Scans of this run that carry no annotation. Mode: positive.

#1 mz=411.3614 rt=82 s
strong (>30%): 393.2581
medium (5-30%): 394.2630 383.4033 369.1465 343.2875 327.2671 313.2468 287.1982 285.1509 275.2048 271.1345 257.2368 163.0380 121.0933
weak (<5%): 351.2270 341.2114 309.2631 301.2172 299.2506 273.2231 191.1316 160.9895

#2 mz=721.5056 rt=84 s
strong (>30%): 705.5372 703.3541 665.3651 653.3501 581.3533
medium (5-30%): 704.4517 699.4150 694.7295 693.3809 686.4685 677.9537 677.0225 663.4830 662.0056 661.1701 659.5925 637.4039 636.6659 633.2604 623.6100 619.3185 584.8468

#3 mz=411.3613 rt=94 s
strong (>30%): 393.3126
medium (5-30%): 394.2898 375.3279 351.3478 341.2044 327.2845 313.3345 309.2605 299.2730 289.2585 275.2926 177.1283 121.0926
weak (<5%): 383.3910 365.3955 301.3710 295.2892 285.2472 271.1441 257.1772 203.1309 191.1433

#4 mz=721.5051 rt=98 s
strong (>30%): 705.5870 704.4902 703.4240 677.8124 676.9494 653.3979 619.5433 581.3148
medium (5-30%): 702.6743 698.5983 694.6451 693.8638 690.9394 678.9583 675.1916 670.5140 665.3556 661.2529 660.4550 651.6832 575.5160 569.5168

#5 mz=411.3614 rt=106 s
strong (>30%): 393.3194
medium (5-30%): 394.2666 383.4128 369.2903 351.1414 327.2368 313.3571 299.2832 289.2168 285.2057 275.2270 271.1805 269.2196 191.1691 163.1736 121.0826
weak (<5%): 365.3801 355.4254 353.2711 329.2076 309.2807 135.0622

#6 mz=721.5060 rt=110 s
strong (>30%): 705.4578 704.3701 703.3126 676.8497 665.3531 661.7955 653.4114 581.2717
medium (5-30%): 713.2982 706.0710 699.3740 693.1688 686.1703 677.8978 663.4842 637.2230 623.6257 619.3755 580.5613 561.4571 470.5059 367.3000

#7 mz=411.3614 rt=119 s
strong (>30%): 393.2779
medium (5-30%): 394.3377 383.2982 375.3849 353.3471 351.1259 341.2884 327.2258 313.2946 301.2511 299.1198 289.2677 287.3140 285.2525 275.2037 271.1536 257.2389 163.2069 135.1364 121.1288
weak (<5%): 355.4108 191.0872

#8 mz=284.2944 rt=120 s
strong (>30%): 267.2445 266.1371
medium (5-30%): 249.1926 239.0998
weak (<5%): 248.2813 243.0502 240.1726 238.1302 229.1331 228.1773 226.0895 225.0674 224.1434 213.0951 212.1694 209.1068 200.1556 179.1339 172.1203 142.0736 128.0559 97.0975

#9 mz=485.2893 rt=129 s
strong (>30%): 467.1835 351.1081 133.0021
medium (5-30%): 468.2911 453.2401 450.2969 449.3282 441.2627 439.2446 427.2902 403.1421 359.2141 335.1706 333.1131 315.1423 303.0951 285.1531 281.1129 187.0335 169.0540 147.0642 139.0829

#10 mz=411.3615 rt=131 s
strong (>30%): 393.2570
medium (5-30%): 394.2601 383.3671 375.2671 365.3006 353.2324 351.2745 327.2863 313.2883 275.2966 271.2144 121.0742
weak (<5%): 355.3100 341.2462 323.2279 299.2288 295.2700 289.2990 287.2322 285.1927 273.1870 269.1840

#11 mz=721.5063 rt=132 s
strong (>30%): 704.3006 703.2669 663.3773
medium (5-30%): 705.5691 689.4251 686.3730 685.3077 678.3107 677.3693 676.3530 675.2164 660.5604 659.4171 658.4626 653.3186 645.4160 640.2972 637.3677 581.2669 523.3063 511.0552 489.3729

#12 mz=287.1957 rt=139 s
strong (>30%): 287.1956 269.1525 269.1163 203.0701
medium (5-30%): 270.1329 269.0766 259.1680 259.1315 259.0934 252.1228 251.1062 245.1167 245.0800 241.1580 241.1218 231.1017 231.0648 227.1068 217.0857 189.0911 175.0751 161.0595

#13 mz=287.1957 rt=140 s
strong (>30%): 269.1230 242.1161
medium (5-30%): 270.1055 268.1496 259.1190 255.0421 251.1387 245.0858 243.0792 241.1440 231.0509 227.1233 217.0471 203.0247
weak (<5%): 252.1749 229.1288 226.1948 225.1561 223.1361 215.1111 213.1550 175.0801

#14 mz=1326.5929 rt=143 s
strong (>30%): 1291.6514 1205.4590 1119.6743 1033.5863 947.3550 861.4326 775.3561 689.3616 603.2408 585.2319 517.1586 431.2120 413.1255 345.0206
medium (5-30%): 1308.5389 1223.7069 965.5276 843.3945 707.2837 671.1053 499.2942 327.1548

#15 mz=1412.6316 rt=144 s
strong (>30%): 1377.3915 1119.6110 1033.5479 947.3829 861.4033 775.4274 757.4159 689.3372 671.3301 621.2770 603.1774 585.2164 517.2488 499.1938 431.0755 413.1873 345.0792 327.1198
medium (5-30%): 1309.4861 1291.7048 1205.6835 707.3933

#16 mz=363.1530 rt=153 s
strong (>30%): 345.1483
medium (5-30%): 363.1582 344.1801 327.2010 319.2392 307.1381 295.1153 294.0385 293.0314 279.0971 275.0257 225.9989
weak (<5%): 346.2918 331.0295 329.2769 321.1816 317.0844 305.0966 303.1203 289.1188 287.1827 261.1950

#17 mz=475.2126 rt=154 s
strong (>30%): 475.2135
medium (5-30%): 443.1876
weak (<5%): 393.1636 389.1175 311.1451 303.0805 239.1245 217.0441 169.0828 123.0411

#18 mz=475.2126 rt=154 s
strong (>30%): 457.3180 443.2705 393.1568 389.1010
medium (5-30%): 458.2758 456.2246 447.2929 444.2560 439.2847 433.2825 431.2196 429.3009 417.3141 415.1302 401.1999 391.1744 387.2233 373.2192 345.1423 303.1202
weak (<5%): 419.3398 311.0847

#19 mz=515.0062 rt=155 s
strong (>30%): 268.9974 186.9947
medium (5-30%): 104.9917

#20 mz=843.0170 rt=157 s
strong (>30%): 761.0210 679.0149
medium (5-30%): 825.4300 597.0128 514.9808
weak (<5%): 834.3251 824.4930 815.6776 811.4106 807.4341 799.5842 783.2192 761.8033 759.5463 757.2841 680.0952 677.6243 515.8482 433.0610

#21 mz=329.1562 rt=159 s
strong (>30%): 255.0072 246.8942
medium (5-30%): 311.0851 238.9706 196.9799 182.9620 181.0270 136.9715 123.0254
weak (<5%): 312.0912 301.1624 297.1162 287.0573 283.1272 273.0091 271.0894 269.1205 258.9889 237.0713 195.0249 165.0643 138.0115

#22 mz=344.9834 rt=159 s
strong (>30%): 262.9805 104.9918
medium (5-30%): 327.1579 313.1055 275.1269 271.1141 197.0779 180.9778 137.0569 123.0412
weak (<5%): 289.1435 289.1061 285.1099 263.0360 261.1484 261.1111 255.1192 232.0702 213.1089 211.0931 181.0836 179.0672

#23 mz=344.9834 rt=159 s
strong (>30%): 327.1476 275.0601 271.1232 262.9156
medium (5-30%): 328.2012 326.2383 317.1969 313.0912 309.1777 301.1876 289.0542 287.1948 285.1227 261.0438 257.1321 253.1090 234.0517 213.0449 211.0301 197.0513 136.9575 123.0567

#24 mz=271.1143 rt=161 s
strong (>30%): 253.1391 197.0557 137.0086
medium (5-30%): 254.1095 239.1327 225.1640 188.9985 181.0679 139.0110 124.9777 123.0451
weak (<5%): 243.1807 238.2301 235.2305 229.1779 211.1385 183.1541 182.1660 179.0330 171.0118 113.0639 83.0742

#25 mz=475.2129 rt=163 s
strong (>30%): 475.2133
medium (5-30%): 443.1874
weak (<5%): 393.1628 311.1455

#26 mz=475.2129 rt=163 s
strong (>30%): 457.1892 443.1675 393.1380
medium (5-30%): 458.2606 456.3199 447.3897 445.2150 444.2581 441.3185 439.2986 433.1910 431.2237 429.2976 415.0963 401.2561 389.1058 387.1978 345.1367 327.2491 303.0181 269.1376 123.0386

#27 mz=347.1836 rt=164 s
strong (>30%): 329.1738 311.1634 273.1112 259.1320
medium (5-30%): 305.1377 301.1786 293.1524 291.1219 289.1408 287.1268 283.1686 279.1216 277.1429 263.1265 261.1113 245.1162 241.1217 235.1322 217.1216 203.0699 191.1425 104.9918

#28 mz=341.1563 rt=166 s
strong (>30%): 323.1131 309.0741 267.0493 253.0472 209.0171 193.0033
medium (5-30%): 324.0839 313.1164 285.0487 283.0739 281.0715 259.0251 255.0749 249.0029 235.0343 223.0587 211.0209 197.0745 183.0130 181.0068 137.0756 122.9804

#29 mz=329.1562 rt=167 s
strong (>30%): 255.0718 246.9191 182.9944 136.9846
medium (5-30%): 311.1495 301.1325 287.1029 269.0682 239.0760 237.0483 197.0212 181.0724 138.0654 122.9941
weak (<5%): 312.1456 283.1089 259.0379 223.0530 195.0460 165.0967 135.9659 95.0487

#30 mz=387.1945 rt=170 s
strong (>30%): 369.1047 255.0352
medium (5-30%): 355.0461 351.1520 343.1595 325.1208 313.1245 195.0230 183.0060 181.0901
weak (<5%): 370.0764 359.0791 341.1879 329.0873 327.0930 318.0680 315.1467 299.0833 287.0654 273.1190 197.0102 123.0652

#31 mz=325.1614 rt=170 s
strong (>30%): 308.2100 307.1174 290.1205 265.0527 251.0440 237.0222 193.0051 182.9732
medium (5-30%): 293.1067 289.1797 279.1199 272.1317 267.1611 247.1143 223.1210 209.0277 207.0042 181.0974 178.9932 177.0744 171.0768 123.0779

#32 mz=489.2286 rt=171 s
strong (>30%): 471.2111 457.1858 429.0287
medium (5-30%): 472.2010 470.3958 458.1360 453.2102 447.2159 445.1613 443.1261 430.0257 427.2857 415.2161 406.9003 401.1572 357.1354 347.0809 345.0059 254.8970
weak (<5%): 461.1647 448.1882 283.0557

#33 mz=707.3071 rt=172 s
strong (>30%): 707.3162
medium (5-30%): 689.3674 676.3245 675.3073
weak (<5%): 690.4119 688.4611 671.5091 663.3635 649.3549 648.1990 647.1679 639.3264 625.0739 565.2466 563.1326

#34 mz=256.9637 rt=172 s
strong (>30%): 239.0663
medium (5-30%): 240.0589 238.1779 229.1688 227.7502 225.0869 224.0460 221.0777 215.0497 214.0794 213.0888 211.1237 198.9011 197.0921 196.1155 183.2008 180.9762 159.1001 123.0803
weak (<5%): 201.0449 167.0495 139.1504

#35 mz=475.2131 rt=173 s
strong (>30%): 475.2088 457.2214 443.1890 415.1183
medium (5-30%): 458.2106 456.3950 444.3000 439.2984 433.1667 431.2826 429.2989 417.1588 416.1628 401.2387 399.2050 387.1642 345.1384 271.0347 269.1331 255.0897
weak (<5%): 343.1640 211.1410

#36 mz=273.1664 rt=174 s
strong (>30%): 255.1377
medium (5-30%): 256.1368 245.1458 241.0524 237.0513 231.1010 229.0779 227.0669 217.0410 214.9542 213.0824 203.0682 199.0774 189.0647 161.0602
weak (<5%): 229.8983 209.1293 195.1609 174.9812 171.1360 163.1732 159.1328

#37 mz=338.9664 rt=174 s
strong (>30%): 256.9638
medium (5-30%): 274.9744 180.9779
weak (<5%): 338.9701 307.1501 265.1404 251.1246 243.0197 237.1095 225.0087 223.0940 209.0777 207.0990 193.0831 183.0621 181.0833 123.0412

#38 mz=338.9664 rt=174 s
strong (>30%): 321.1562 279.0931 251.0519
medium (5-30%): 322.1622 320.1577 311.1736 307.1012 303.2441 297.0761 293.1150 281.0420 265.0965 256.9634 237.1481 223.0638 221.0512 219.1092 209.0031 207.1092 193.0225 183.0650 181.0901

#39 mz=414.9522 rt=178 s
strong (>30%): 397.1785
medium (5-30%): 398.1418 396.2600 383.1167 379.1895 369.1817 357.2231 355.0775 347.1447 345.1770 341.1277 339.2110 329.1345 327.1247 256.8780
weak (<5%): 385.1976 373.1374 371.1504 359.1672 285.1570 255.0399 208.9925

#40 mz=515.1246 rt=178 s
strong (>30%): 497.2549 445.0439
medium (5-30%): 498.2783 496.2241 483.2154 479.2718 471.1406 469.2659 457.2691 455.2355 447.0860 446.1900 441.2293 427.2189 390.9792 385.1663 383.1902
weak (<5%): 485.2711 473.2037 461.2512 367.1701 309.1118

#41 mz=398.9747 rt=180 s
strong (>30%): 381.2045 256.9800
medium (5-30%): 382.2375 380.2072 376.0949 371.2509 367.1062 363.1521 358.1274 357.1440 355.1698 353.2677 343.2363 339.1060 329.2153 325.1128 311.2144 267.0871 255.0768 193.0465
weak (<5%): 341.1261 330.1378

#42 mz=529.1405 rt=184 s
strong (>30%): 511.2462 459.0336
medium (5-30%): 512.2962 510.2853 493.3669 475.2959 469.2748 461.1075 405.0011
weak (<5%): 497.1777 494.4047 483.2688 471.2198 467.2971 460.0947 457.2000 453.2048 445.2557 399.1943 351.1365 349.1463 331.1301

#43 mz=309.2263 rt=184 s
strong (>30%): 291.1467 233.1316 175.0722 117.0526
medium (5-30%): 292.1254 290.3307 277.0501 273.1621 263.2256 251.1683 249.0800 193.0841 115.0809
weak (<5%): 281.1882 274.1718 267.1899 253.1597 239.1571 237.1875 235.0699 221.1071 209.1623

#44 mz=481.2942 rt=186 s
strong (>30%): 481.2978 463.2832 445.2728 393.2412
medium (5-30%): 435.2888 421.2367 411.2515 407.2215 395.2208 377.2105 375.2309 365.2434 353.2090 351.2295 341.2463 329.1734 327.1584 323.2355 256.9636 147.1166 135.1165 133.1008

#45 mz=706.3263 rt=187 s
strong (>30%): 173.0803
weak (<5%): 675.2808 602.3892 602.3242 502.8534 379.7932 345.2384 325.1486 312.1541 245.9600 213.1803 197.1534 177.1129 155.1248 155.0698 152.0706 133.0853 104.8560 101.8602

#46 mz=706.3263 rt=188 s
strong (>30%): 689.3510 688.3868 345.0916 258.8881 172.9732
medium (5-30%): 687.4129 674.3735 671.3674 670.3845 646.3316 517.3142 431.1808 344.4164
weak (<5%): 676.2219 675.4562 662.4311 653.3964 648.3549 638.3123 603.2606 516.6691 342.8532

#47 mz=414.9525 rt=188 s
strong (>30%): 397.2061
medium (5-30%): 396.2325 379.2192 355.1607 347.2149 345.2485 256.9082
weak (<5%): 398.2319 387.2466 383.1461 373.2298 371.1840 369.1954 359.1927 357.2012 351.2333 346.1432 331.2232 329.2126 327.0590 309.2059 291.0923

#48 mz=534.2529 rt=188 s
strong (>30%): 173.0804
medium (5-30%): 534.2590 516.2761 506.3402 504.1651 435.2710 410.0114 409.0076 407.2745 364.1938 336.2021 304.2515 237.1340 209.1385 110.0708
weak (<5%): 468.9019 322.0002 319.3907 318.1935 298.2114 199.1442 99.0448

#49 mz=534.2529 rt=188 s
strong (>30%): 517.2260 516.2795 258.9424 172.9565
medium (5-30%): 534.2605 525.2440 515.3572 506.3084 502.2544 499.2700 498.2786 489.3391 481.2636 475.2391 474.1930 431.1597 345.0795 344.4157
weak (<5%): 504.3008 490.2225 471.3391 435.3317

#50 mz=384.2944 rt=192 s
strong (>30%): 241.9881 240.9865 150.0770
medium (5-30%): 366.1416 314.0735 259.9978 258.9967 242.9843 194.1144
weak (<5%): 366.2258 366.1989 343.0823 342.2122 325.0774 300.1664 256.9649 217.1567 217.0963 213.0964 190.1092 109.1005 98.9750

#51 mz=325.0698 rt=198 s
strong (>30%): 307.1686
medium (5-30%): 308.1461 306.1546 289.2102 283.1064 279.1633 269.2099 267.1356 265.0917
weak (<5%): 297.2202 293.0978 288.2239 264.2258 251.1610 237.1151 213.2572 209.1469 195.1094 181.1700 179.1387 171.1164 154.1658

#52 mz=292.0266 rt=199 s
strong (>30%): 292.0267
weak (<5%): 275.1997 272.0201 271.0269

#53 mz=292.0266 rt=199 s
strong (>30%): 275.1273 274.1274 257.1444
medium (5-30%): 273.1233 247.1610 239.1400 184.1068 180.1432 170.0043 163.1046
weak (<5%): 264.2094 256.1366 250.1473 222.0647 215.1357 208.1518 194.1819 191.1376 177.0503 159.1123 156.0858 153.1158

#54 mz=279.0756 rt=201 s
strong (>30%): 261.0920 223.0243
medium (5-30%): 262.1289 260.1782 243.1261 237.1758 232.9905 221.0491 219.0467 193.0654
weak (<5%): 251.1286 247.1273 244.1536 235.1116 209.1218 203.1149 201.1783 191.1158 181.1020 165.1165 151.0618 137.0834

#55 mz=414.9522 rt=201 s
strong (>30%): 397.2057
medium (5-30%): 396.2528 379.2526 369.2261 355.1522 347.1600
weak (<5%): 398.1455 387.2432 383.1909 373.2316 371.1795 359.1810 357.1512 354.1834 351.2944 345.2004 341.2423 339.1972 329.1716 327.1638 313.1941 256.9628

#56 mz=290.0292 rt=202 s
strong (>30%): 273.0934 272.1061
medium (5-30%): 271.1239 255.1548 227.2360 220.1693
weak (<5%): 270.0623 262.2058 261.1314 247.2171 237.2437 233.0853 230.1588 213.1279 208.0992 203.9980 196.2046 178.1610 177.0829 176.0086 175.1861 157.0742

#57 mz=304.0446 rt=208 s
strong (>30%): 304.0454
medium (5-30%): 183.1740
weak (<5%): 286.0603 284.0390

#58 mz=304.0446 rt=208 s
strong (>30%): 183.1265
medium (5-30%): 287.2041 286.1994 285.1708
weak (<5%): 276.2453 275.2491 269.2259 267.2793 258.2079 257.2160 247.1466 245.1831 237.1891 219.2193 211.0450 184.0797 122.0977

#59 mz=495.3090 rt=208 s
strong (>30%): 495.3123 477.2996 393.2408
medium (5-30%): 459.2889 449.3050 439.2044 435.2509 421.2361 411.2521 409.2362 407.2560 391.2268 375.2317 365.2454 351.2267 343.1897 341.2462 341.1743 323.2358 147.1169 135.1166 133.1008

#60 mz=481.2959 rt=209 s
strong (>30%): 463.2751
medium (5-30%): 462.3222 445.2891
weak (<5%): 464.2631 453.3318 444.2981 437.3788 435.3021 427.2482 425.2465 423.2809 421.2161 413.2821 411.2695 405.2090 397.2120 395.2556 393.2425 379.2271 329.2726 327.1649 294.2126

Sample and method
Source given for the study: soil microbial community
Acquired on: LTQ Orbitrap Velos Pro
Method: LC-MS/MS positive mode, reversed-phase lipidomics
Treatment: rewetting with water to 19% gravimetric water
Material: arid grassland soil
Time: 20 min after wet-up
Title: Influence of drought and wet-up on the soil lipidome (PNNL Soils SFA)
